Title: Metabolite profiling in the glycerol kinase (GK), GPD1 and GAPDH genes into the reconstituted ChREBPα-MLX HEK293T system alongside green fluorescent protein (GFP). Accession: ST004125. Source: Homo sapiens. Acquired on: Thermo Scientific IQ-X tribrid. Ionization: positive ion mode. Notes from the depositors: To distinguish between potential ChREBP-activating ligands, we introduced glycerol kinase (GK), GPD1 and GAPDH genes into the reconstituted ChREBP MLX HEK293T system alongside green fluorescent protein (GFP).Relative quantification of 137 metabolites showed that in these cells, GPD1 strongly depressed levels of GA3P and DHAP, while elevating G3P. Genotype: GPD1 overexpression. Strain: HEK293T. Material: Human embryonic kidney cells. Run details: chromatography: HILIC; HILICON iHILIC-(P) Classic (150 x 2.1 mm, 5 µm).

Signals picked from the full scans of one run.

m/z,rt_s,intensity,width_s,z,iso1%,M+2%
231.134,366,9.6e5,10,-,-,-
146.980,366,8.6e5,9,-,-,-
250.051,366,7.5e5,16,-,-,-
70.065,368,4.6e7,13,1,7,-
131.082,371,1.9e6,12,-,-,-
157.097,372,8.8e6,9,1,9,-
170.093,375,1.7e7,9,1,8,-
212.095,375,6.3e6,15,-,-,-
156.102,375,2.5e6,9,1,10,31
124.087,375,1.0e6,7,-,-,-
277.086,375,8.0e5,6,-,-,-
173.092,377,2.1e6,9,1,7,-
219.027,377,7.9e5,6,-,-,-
203.139,377,7.7e5,10,1,9,-
146.081,377,7.0e5,9,-,-,-
180.087,378,3.7e6,6,1,6,-
85.028,378,1.9e6,6,-,-,-
127.039,378,1.5e6,6,-,-,-
145.050,378,1.4e6,6,-,-,-
224.059,378,1.1e6,7,1,7,3
198.098,378,1.1e6,6,-,-,-
218.103,381,2.3e6,9,1,9,-
386.114,381,1.0e6,8,1,14,-
148.097,381,8.7e5,8,1,6,-
192.087,383,9.9e5,14,-,-,-
713.068,384,2.5e6,19,1,11,89
711.071,384,2.1e6,19,1,11,-
717.062,384,1.2e6,19,-,-,-
709.074,384,1.1e6,19,-,-,-
359.103,384,1.0e6,6,-,-,-
159.077,384,9.5e5,21,-,-,-
177.044,384,8.0e5,16,-,-,-
179.041,384,7.5e5,16,-,-,-
350.103,387,2.5e6,6,1,12,-
362.102,389,1.1e6,6,1,10,-
289.049,389,8.5e5,6,-,-,-
182.081,390,1.5e8,6,1,10,-
165.055,390,2.3e7,6,1,10,6
170.093,390,1.9e7,6,1,7,-
136.076,390,1.5e7,6,1,7,-
174.033,390,1.1e7,6,-,-,-
247.058,390,9.3e6,6,1,5,-
189.124,390,7.0e6,6,1,10,-
132.066,390,4.5e6,6,-,-,-
198.089,390,2.8e6,6,-,-,-
428.132,390,2.5e6,6,-,-,-
123.044,390,2.1e6,6,-,-,-
114.055,390,1.5e6,6,-,-,-
147.044,390,1.5e6,6,-,-,-
238.071,390,1.2e6,6,-,-,-
146.081,390,1.2e6,10,-,-,-
285.014,390,1.2e6,6,-,-,-
380.113,390,1.1e6,6,-,-,-
119.049,390,1.0e6,6,-,-,-
233.114,390,7.1e5,6,-,-,-
275.135,390,6.7e5,6,-,-,-
162.113,393,3.3e8,9,1,8,1
163.110,393,1.2e6,9,-,-,-
103.039,393,1.1e6,9,-,-,-
213.099,395,1.2e6,6,1,7,-
133.061,396,1.2e6,6,-,-,-
90.091,396,8.9e5,10,-,-,-
247.129,396,8.5e5,12,-,-,-
161.092,396,8.5e5,9,1,21,-
320.075,396,8.0e5,7,-,-,-
282.119,398,8.5e6,7,1,12,2
178.071,398,3.7e6,6,1,7,-
166.053,398,3.2e6,6,-,-,-
252.108,398,2.9e6,6,1,11,-
147.022,398,2.6e6,7,1,5,6
263.070,398,2.5e6,6,1,10,-
134.081,398,8.0e5,9,-,-,-
262.129,399,1.8e6,7,1,11,-
146.118,401,1.5e8,9,1,0,-
160.133,401,5.3e7,8,1,8,-
349.118,401,4.2e7,7,1,13,4
147.121,401,1.2e7,8,1,2,-
310.114,401,5.8e6,7,1,11,1
274.092,401,2.7e6,7,1,13,-
292.103,401,2.4e6,7,1,11,1
348.070,401,1.3e6,7,1,12,-
332.096,401,7.8e5,7,-,-,-
144.102,402,8.7e6,8,1,7,12
104.071,402,6.1e6,9,1,5,-
322.107,402,1.0e6,6,1,12,-
129.066,404,3.6e6,8,1,5,-
293.064,404,9.5e5,8,1,11,5
148.097,407,1.9e6,9,1,5,-
87.044,407,1.8e6,14,1,5,-
118.086,408,3.0e7,8,1,6,-
175.108,408,1.1e7,8,1,7,-
100.076,408,2.9e6,8,1,4,-
132.066,408,1.3e6,8,1,9,-
131.082,408,1.0e6,5,1,9,-
213.064,408,8.6e5,8,-,-,-
228.100,410,1.7e7,23,1,7,1
116.071,410,1.4e7,9,-,-,-
176.092,410,6.9e6,6,1,6,-
151.054,410,2.8e6,6,-,-,-
229.119,410,2.3e6,9,1,11,1
284.080,410,1.8e6,9,1,10,5
156.102,410,1.8e6,6,1,8,2
295.096,410,1.7e6,6,1,11,3
171.113,410,1.4e6,14,1,10,-
233.114,410,9.9e5,8,1,8,-
102.128,410,9.1e5,24,-,-,-
227.103,410,7.2e5,6,-,-,-
208.064,410,7.1e5,8,1,10,-
189.087,411,1.8e7,6,1,8,1
117.066,411,1.8e7,6,1,4,-
90.055,413,2.2e6,6,1,3,-
126.022,416,5.7e7,9,1,2,5
251.037,416,1.2e7,6,1,4,8
102.055,416,1.1e7,4,-,-,-
501.067,416,2.9e6,7,1,12,19
626.081,416,2.0e6,6,1,19,24
376.052,416,1.2e6,7,1,7,13
143.049,416,7.6e5,9,-,-,-
751.096,416,7.3e5,6,1,19,32
495.110,417,2.4e6,7,1,15,14
620.125,417,1.3e6,7,1,19,18
745.139,417,9.7e5,6,1,22,23
870.154,417,6.7e5,6,1,33,30
245.080,419,2.8e6,9,1,7,4
84.044,419,9.2e5,6,1,5,-
120.066,420,1.1e8,10,1,0,1
102.055,420,2.8e7,10,1,4,-
74.060,420,1.7e7,9,1,4,-
121.069,420,5.6e6,10,1,2,-
365.113,422,7.5e5,7,1,13,-
212.095,423,6.4e6,27,-,-,-
385.130,423,3.0e6,9,1,17,3
252.108,423,2.1e6,7,1,9,-
234.097,423,1.0e6,9,1,11,-
146.081,423,7.1e5,13,1,8,-
188.103,425,1.1e7,7,1,7,2
318.130,426,2.2e6,9,1,13,2
343.235,428,3.1e6,9,1,18,2
172.121,428,1.2e6,8,2,16,-
250.051,428,1.1e6,9,1,7,8
291.119,429,6.9e5,9,1,12,-
309.130,431,1.4e7,11,1,12,2
347.086,431,2.2e6,6,1,13,6
272.080,431,1.2e6,8,1,8,4
331.112,431,1.2e6,6,1,10,-
147.077,432,9.0e5,10,1,5,-
208.014,432,8.1e5,6,-,-,-
132.066,434,3.8e7,7,1,6,1
170.058,434,3.3e7,9,1,4,1
90.055,434,3.7e6,5,-,-,-
339.109,434,3.0e6,7,1,8,-
86.060,434,2.0e6,7,1,4,-
72.081,434,1.3e6,9,-,-,-
248.035,434,7.2e5,9,-,-,-
238.092,435,1.2e6,9,1,9,-
325.128,437,2.9e6,6,1,11,-
251.124,437,9.1e5,7,-,-,-
156.077,438,1.7e8,6,1,7,-
90.055,438,1.2e8,7,1,0,-
288.075,438,1.5e7,6,1,7,4
110.071,438,9.9e6,6,1,5,-
91.058,438,3.8e6,9,-,-,-
114.066,438,3.1e6,31,-,-,-
118.086,438,3.0e6,16,1,5,9
138.066,438,2.9e6,6,-,-,-
162.113,438,2.1e6,6,-,-,-
301.127,438,2.0e6,6,-,-,-
157.074,438,1.6e6,6,-,-,-
132.070,438,1.6e6,13,-,-,-
247.140,438,1.2e6,7,-,-,-
111.055,438,1.1e6,6,-,-,-
377.123,438,1.1e6,6,-,-,-
132.085,438,9.7e5,14,-,-,-
204.123,438,9.4e5,6,-,-,-
270.064,438,8.6e5,6,-,-,-
268.104,438,8.5e5,6,-,-,-
102.128,438,8.4e5,18,-,-,-
146.118,438,7.1e5,6,-,-,-
132.081,440,4.4e6,14,-,-,-
132.083,440,1.7e6,14,-,-,-
666.133,443,4.1e6,9,1,30,5
132.077,444,4.2e8,12,1,0,-
90.055,444,3.9e7,10,-,-,-
263.147,444,2.6e7,7,1,8,1
133.080,444,2.0e7,12,1,1,-
133.074,444,5.0e6,12,1,3,-
525.286,444,1.3e6,6,-,-,-
170.033,444,9.1e5,6,-,-,-
389.180,447,8.1e6,7,1,12,2
515.214,447,2.3e6,6,-,-,-
296.066,447,7.5e5,9,-,-,-
258.110,448,1.5e8,9,1,9,1
110.027,448,1.6e7,7,1,3,5
348.071,448,2.4e6,9,1,15,-
104.107,448,2.3e6,9,1,6,-
92.017,448,1.4e6,7,-,-,-
362.084,448,1.1e6,10,-,-,-
284.107,450,7.7e5,12,-,-,-
129.066,453,7.7e7,7,1,5,-
83.060,453,3.7e6,7,-,-,-
